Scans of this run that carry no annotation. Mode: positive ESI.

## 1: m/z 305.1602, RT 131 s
Peak m/z|Rel. Int.
94.041|91
103.038|40
110.076|39
122.035|80
137.059|999
138.061|269
149.056|65
152.061|92
213.090|45
273.108|51
274.111|42
285.278|71
286.274|56
305.156|990

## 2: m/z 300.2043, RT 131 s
Peak m/z|Rel. Int.
98.976|101
122.035|303
133.085|177
137.059|999
146.038|105
153.070|155
177.110|130
223.105|101
257.246|699
258.250|296
259.056|101
268.070|126
275.254|159
283.176|436

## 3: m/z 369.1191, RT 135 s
Peak m/z|Rel. Int.
137.057|854
147.111|355
167.070|612
171.096|757
172.102|338
198.043|403
223.093|500
263.971|338
267.270|564
268.063|338
334.288|355
345.227|355
366.143|999
367.141|403

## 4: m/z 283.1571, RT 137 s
Peak m/z|Rel. Int.
109.100|252
115.094|263
123.115|296
135.117|318
149.130|263
171.140|296
173.151|604
177.162|285
223.206|252
239.146|373
248.246|472
269.068|274
270.066|307
281.134|999

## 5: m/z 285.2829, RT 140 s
Peak m/z|Rel. Int.
95.085|471
103.074|666
109.101|425
111.081|528
117.090|861
145.122|517
163.148|758
201.181|631
215.198|482
229.213|436
243.229|999
248.241|471
283.117|815
283.151|941

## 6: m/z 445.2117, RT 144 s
Peak m/z|Rel. Int.
133.068|35
141.164|31
145.102|38
157.067|60
185.132|34
193.082|49
217.120|92
247.133|304
248.136|43
265.143|999
266.145|151
283.153|40
382.781|33
445.211|38

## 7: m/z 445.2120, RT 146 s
Peak m/z|Rel. Int.
91.051|46
105.069|46
109.027|52
123.080|59
129.069|46
147.076|54
149.057|47
175.076|53
193.085|50
217.120|68
247.133|245
248.136|47
265.142|999
266.144|173

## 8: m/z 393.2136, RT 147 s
Peak m/z|Rel. Int.
95.050|384
115.048|338
118.074|415
121.103|323
127.116|384
149.022|891
151.034|338
155.085|338
168.096|369
197.082|615
204.084|323
209.076|999
341.164|384
365.195|400

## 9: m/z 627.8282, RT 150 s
Peak m/z|Rel. Int.
194.095|333
215.142|320
253.099|533
281.142|386
283.144|999
353.114|320
365.138|572
390.723|333
395.674|320
447.747|320
456.193|333
565.128|386
625.249|320
625.647|453

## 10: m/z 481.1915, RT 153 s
Peak m/z|Rel. Int.
133.048|308
137.059|446
163.063|120
183.082|116
203.071|165
271.094|125
277.085|161
283.087|134
295.099|129
297.110|419
315.122|999
316.123|205
474.425|147
479.228|201

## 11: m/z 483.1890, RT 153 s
Peak m/z|Rel. Int.
122.041|97
137.059|397
169.053|84
194.075|115
239.127|80
243.008|87
283.149|84
297.110|146
315.120|456
316.123|205
320.102|94
335.664|84
444.722|87
483.183|999

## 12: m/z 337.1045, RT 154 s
Peak m/z|Rel. Int.
132.088|72
147.042|69
155.043|69
165.091|120
186.129|69
211.058|117
211.093|69
250.076|85
279.139|79
293.166|76
301.082|72
333.729|85
335.114|91
337.102|999

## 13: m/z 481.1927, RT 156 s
Peak m/z|Rel. Int.
122.033|182
137.059|999
147.042|128
183.077|165
195.077|145
222.065|153
285.115|128
297.112|190
315.122|846
316.129|289
317.127|128
421.167|153
451.173|198
463.168|178

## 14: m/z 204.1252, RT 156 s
Peak m/z|Rel. Int.
95.087|65
102.055|67
112.084|65
125.095|65
127.039|57
132.101|103
141.973|57
143.104|106
158.117|999
162.002|62
172.057|59
181.944|72
190.061|57
202.180|70

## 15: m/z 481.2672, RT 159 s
Peak m/z|Rel. Int.
137.058|655
138.060|105
161.053|63
181.086|55
194.073|67
205.065|73
224.077|71
287.073|67
309.109|73
315.121|569
316.124|103
451.179|87
474.173|55
481.262|999

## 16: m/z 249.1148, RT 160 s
Peak m/z|Rel. Int.
115.054|949
128.057|965
141.071|649
157.067|716
159.078|999
187.071|766
188.078|649
189.087|766
199.075|683
204.077|616
209.076|616
217.147|649
221.113|649
231.101|866

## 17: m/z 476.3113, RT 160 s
Peak m/z|Rel. Int.
107.079|81
133.084|466
142.086|104
175.095|92
177.111|233
185.078|89
211.074|96
216.082|85
255.014|92
265.160|126
415.263|122
431.245|92
459.278|999
460.285|389

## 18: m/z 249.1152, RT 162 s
Peak m/z|Rel. Int.
115.053|511
116.060|422
128.062|548
141.068|474
152.062|303
159.078|496
161.097|541
187.072|541
189.089|385
204.077|999
205.082|415
221.115|703
231.099|518
247.093|303

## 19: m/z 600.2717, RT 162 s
Peak m/z|Rel. Int.
159.076|89
181.047|41
189.088|42
193.082|57
204.077|42
216.076|63
225.036|41
247.091|47
249.111|999
250.115|161
251.126|115
267.121|478
268.122|92
426.153|41

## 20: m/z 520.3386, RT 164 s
Peak m/z|Rel. Int.
133.084|341
177.110|337
181.052|123
219.099|166
221.136|155
265.157|115
309.189|151
337.098|147
456.224|115
486.728|111
501.295|115
503.305|999
504.306|369
520.332|555

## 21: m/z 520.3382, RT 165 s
Peak m/z|Rel. Int.
131.084|100
133.085|307
173.050|85
177.109|344
189.087|165
219.101|649
220.101|91
221.143|108
327.199|91
353.221|97
503.305|999
504.307|288
505.306|120
520.333|629

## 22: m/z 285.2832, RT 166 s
Peak m/z|Rel. Int.
93.070|337
103.075|437
107.085|849
125.096|474
149.130|362
201.183|487
205.193|687
207.139|587
229.210|599
251.123|524
261.246|350
265.249|524
267.169|936
283.148|999

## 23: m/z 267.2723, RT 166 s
Peak m/z|Rel. Int.
105.068|272
109.098|272
116.058|613
121.099|352
165.101|261
187.073|363
190.067|295
232.136|272
234.134|295
248.144|272
249.112|794
250.112|386
265.101|579
265.137|999

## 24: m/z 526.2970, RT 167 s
Peak m/z|Rel. Int.
181.050|385
185.079|135
219.102|115
266.143|139
283.152|152
285.163|111
286.121|102
343.097|115
394.220|106
439.671|102
477.096|102
521.923|111
524.261|119
526.289|999

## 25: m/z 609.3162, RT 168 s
Peak m/z|Rel. Int.
107.050|73
165.101|76
189.087|73
217.997|79
260.029|88
263.093|73
267.159|118
303.048|125
365.130|200
366.138|100
367.142|100
519.764|82
606.363|112
609.308|999

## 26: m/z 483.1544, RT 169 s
Peak m/z|Rel. Int.
110.036|110
138.029|66
140.043|139
153.054|137
181.049|999
182.052|287
231.063|163
241.070|89
279.135|68
283.073|137
343.101|163
366.143|76
477.904|74
481.304|68

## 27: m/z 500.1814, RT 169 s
Peak m/z|Rel. Int.
102.053|76
140.045|87
153.054|112
154.055|115
167.072|84
171.064|98
181.049|999
182.051|135
199.059|149
221.073|76
313.104|76
325.093|115
343.100|289
344.106|84

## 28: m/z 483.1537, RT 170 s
Peak m/z|Rel. Int.
108.019|110
138.032|126
140.042|90
151.040|170
153.054|156
154.054|93
181.048|999
182.051|181
197.078|71
199.056|252
231.062|192
241.062|93
249.073|96
343.101|153

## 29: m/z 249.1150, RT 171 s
Peak m/z|Rel. Int.
115.054|999
119.042|666
128.063|816
129.068|599
141.067|500
145.062|383
161.094|399
187.074|433
188.079|449
212.140|383
217.091|449
231.098|699
234.084|500
247.089|583

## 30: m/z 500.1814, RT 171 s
Peak m/z|Rel. Int.
123.042|71
153.056|55
155.070|88
181.049|999
182.050|86
199.059|139
206.162|41
258.080|51
283.148|60
325.091|99
326.092|45
343.099|265
344.104|118
494.280|50

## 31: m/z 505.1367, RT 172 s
Peak m/z|Rel. Int.
103.054|72
129.112|69
149.134|69
191.144|83
209.154|270
210.160|103
267.154|123
321.109|77
335.103|66
342.090|66
345.138|75
447.266|66
497.787|66
505.129|999

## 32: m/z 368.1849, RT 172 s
Peak m/z|Rel. Int.
104.045|85
117.039|76
136.049|174
148.049|314
158.120|76
218.128|396
219.135|91
236.138|999
237.139|247
351.188|76
365.135|100
365.186|100
366.137|137
366.190|79

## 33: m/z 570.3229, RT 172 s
Peak m/z|Rel. Int.
127.039|167
189.088|296
219.100|407
249.111|191
283.148|222
307.153|438
309.156|197
311.148|160
325.137|259
361.162|358
362.167|265
363.164|185
365.146|259
570.315|999

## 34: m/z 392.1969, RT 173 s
Peak m/z|Rel. Int.
135.070|50
137.057|123
145.067|50
160.060|218
167.072|61
172.060|279
173.067|77
188.055|61
189.064|101
221.119|57
242.139|73
253.077|52
260.149|999
261.154|73

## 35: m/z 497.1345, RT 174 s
Peak m/z|Rel. Int.
110.036|96
123.043|110
153.054|284
181.048|999
182.051|137
199.061|118
267.153|121
303.087|99
313.094|102
325.090|252
337.099|332
338.108|78
343.099|327
495.175|145

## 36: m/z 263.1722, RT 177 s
Peak m/z|Rel. Int.
107.048|69
109.100|71
124.083|57
154.074|118
182.105|999
184.104|59
217.049|132
219.088|109
227.165|120
228.167|122
237.099|59
243.115|71
252.177|61
261.093|82

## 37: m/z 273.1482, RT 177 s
Peak m/z|Rel. Int.
119.055|158
154.069|107
162.992|127
163.190|90
170.078|83
171.083|83
190.091|155
192.088|100
201.081|93
208.142|76
212.099|79
217.061|158
235.273|83
273.144|999

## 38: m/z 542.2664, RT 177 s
Peak m/z|Rel. Int.
103.054|158
136.056|100
137.059|239
138.059|135
157.060|104
164.077|108
181.047|281
203.103|127
295.129|312
327.160|999
328.163|166
343.100|131
345.166|301
346.171|212

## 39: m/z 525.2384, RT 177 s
Peak m/z|Rel. Int.
137.060|999
151.039|158
151.076|136
163.074|129
181.048|213
203.106|129
267.156|364
295.130|415
327.158|992
328.158|400
343.097|213
365.136|349
366.136|140
369.165|187

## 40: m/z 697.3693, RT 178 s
Peak m/z|Rel. Int.
137.058|76
157.050|54
183.158|51
225.126|47
265.161|54
331.162|47
367.209|47
436.741|56
452.237|56
544.218|49
657.593|51
693.401|94
695.730|56
697.363|999

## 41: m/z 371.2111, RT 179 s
Peak m/z|Rel. Int.
121.102|119
122.073|125
123.081|130
133.100|999
134.105|175
137.094|371
145.046|108
151.112|139
165.124|153
191.143|906
192.145|125
207.137|130
209.152|945
369.225|249

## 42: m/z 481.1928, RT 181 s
Peak m/z|Rel. Int.
123.037|112
137.059|999
138.060|106
161.059|102
237.088|109
265.084|186
279.079|112
285.107|234
293.090|122
297.111|215
310.118|102
421.163|157
433.163|234
445.152|112

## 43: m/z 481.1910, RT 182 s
Peak m/z|Rel. Int.
122.035|182
137.059|999
138.062|171
189.077|130
194.071|145
237.087|171
265.085|185
269.088|122
285.111|209
297.110|368
391.151|171
421.162|504
433.161|295
451.176|159

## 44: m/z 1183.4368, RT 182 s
Peak m/z|Rel. Int.
205.086|52
217.085|22
265.108|56
401.166|28
419.169|26
441.151|62
598.248|36
599.253|41
600.271|22
603.204|999
604.208|296
605.207|102
606.212|29
890.313|26

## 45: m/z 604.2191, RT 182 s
Peak m/z|Rel. Int.
135.077|266
137.059|308
187.072|329
197.078|999
205.084|436
265.168|266
291.115|287
300.106|266
331.114|818
365.133|308
502.472|308
601.202|266
601.698|276
602.345|287

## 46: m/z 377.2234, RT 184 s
Peak m/z|Rel. Int.
107.082|69
121.061|92
123.043|45
125.096|52
147.044|38
149.058|47
150.067|152
171.102|332
177.094|45
179.071|39
189.111|331
190.114|47
248.138|999
323.196|31

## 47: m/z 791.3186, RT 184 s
Peak m/z|Rel. Int.
113.060|85
116.033|91
167.066|95
193.091|85
233.055|85
345.120|88
375.129|163
380.176|95
401.117|81
440.141|91
603.202|999
604.212|278
605.188|207
607.190|102

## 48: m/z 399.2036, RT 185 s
Peak m/z|Rel. Int.
144.077|49
149.059|47
167.070|51
178.073|49
205.085|68
210.072|47
211.093|999
212.094|238
247.100|51
251.124|68
263.145|53
383.153|103
397.135|59
397.215|103

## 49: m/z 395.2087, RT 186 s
Peak m/z|Rel. Int.
121.081|624
131.041|650
133.068|574
133.086|999
141.114|574
155.085|574
217.085|699
230.105|724
233.169|599
253.144|624
301.119|699
369.239|599
393.185|824
393.218|824

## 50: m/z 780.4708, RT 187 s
Peak m/z|Rel. Int.
99.042|545
115.048|284
129.069|307
155.069|352
168.070|284
187.110|295
234.068|318
263.165|318
405.200|375
409.214|409
763.434|999
764.430|500
777.273|398
778.915|307

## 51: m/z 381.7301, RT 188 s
Peak m/z|Rel. Int.
133.083|116
166.088|119
188.104|151
232.127|110
362.221|311
362.726|276
370.739|236
371.233|113
371.699|97
373.212|999
373.713|251
374.219|122
379.184|110
381.725|201

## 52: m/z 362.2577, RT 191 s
Peak m/z|Rel. Int.
105.033|151
109.100|139
121.098|115
133.082|166
163.074|999
164.076|166
233.188|124
249.184|154
251.201|374
308.220|513
324.212|148
326.231|537
327.237|272
333.131|112

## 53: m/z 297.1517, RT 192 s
Peak m/z|Rel. Int.
105.070|178
107.048|577
109.100|91
133.064|953
134.068|207
155.107|85
177.089|102
191.106|224
239.233|170
257.246|999
258.249|202
275.259|296
282.177|141
295.164|94

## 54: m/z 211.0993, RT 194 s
Peak m/z|Rel. Int.
95.048|26
105.033|292
107.050|27
107.083|26
118.009|29
123.042|32
149.059|999
149.120|26
150.062|184
151.065|41
166.060|26
170.122|27
182.094|32
209.110|40

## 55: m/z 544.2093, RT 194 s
Peak m/z|Rel. Int.
133.084|41
140.049|53
153.054|157
154.061|37
181.049|999
182.055|49
185.080|178
199.060|157
241.075|42
275.089|43
325.086|59
337.103|159
343.102|232
367.095|37

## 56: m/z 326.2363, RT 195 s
Peak m/z|Rel. Int.
91.053|95
123.119|128
163.074|200
181.045|324
208.082|95
216.108|111
233.192|98
251.202|239
252.203|105
267.265|102
285.276|999
303.285|321
307.145|108
307.187|102

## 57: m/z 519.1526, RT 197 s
Peak m/z|Rel. Int.
109.065|71
153.043|88
156.062|78
167.069|78
226.088|78
307.152|78
309.159|81
325.104|71
343.150|78
405.206|81
422.937|84
423.276|81
517.500|84
519.145|999

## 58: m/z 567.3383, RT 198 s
Peak m/z|Rel. Int.
121.025|373
177.111|626
295.133|388
311.064|388
311.145|566
331.173|522
360.202|402
366.130|402
393.222|402
564.812|745
564.901|388
565.218|999
565.273|462
565.813|611

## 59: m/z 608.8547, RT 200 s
Peak m/z|Rel. Int.
133.085|136
177.112|127
305.150|162
349.183|120
365.130|141
589.854|86
597.856|120
598.359|127
600.837|238
601.333|113
606.368|284
606.872|176
607.300|113
608.848|999

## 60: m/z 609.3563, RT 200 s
Peak m/z|Rel. Int.
133.084|445
261.131|268
305.150|238
365.138|280
393.208|298
437.237|335
481.256|311
597.860|725
600.334|768
600.832|500
606.365|396
606.869|353
607.370|475
609.350|999

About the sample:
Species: Homo sapiens
Mass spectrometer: maXis
Sample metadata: material: skin swab
Data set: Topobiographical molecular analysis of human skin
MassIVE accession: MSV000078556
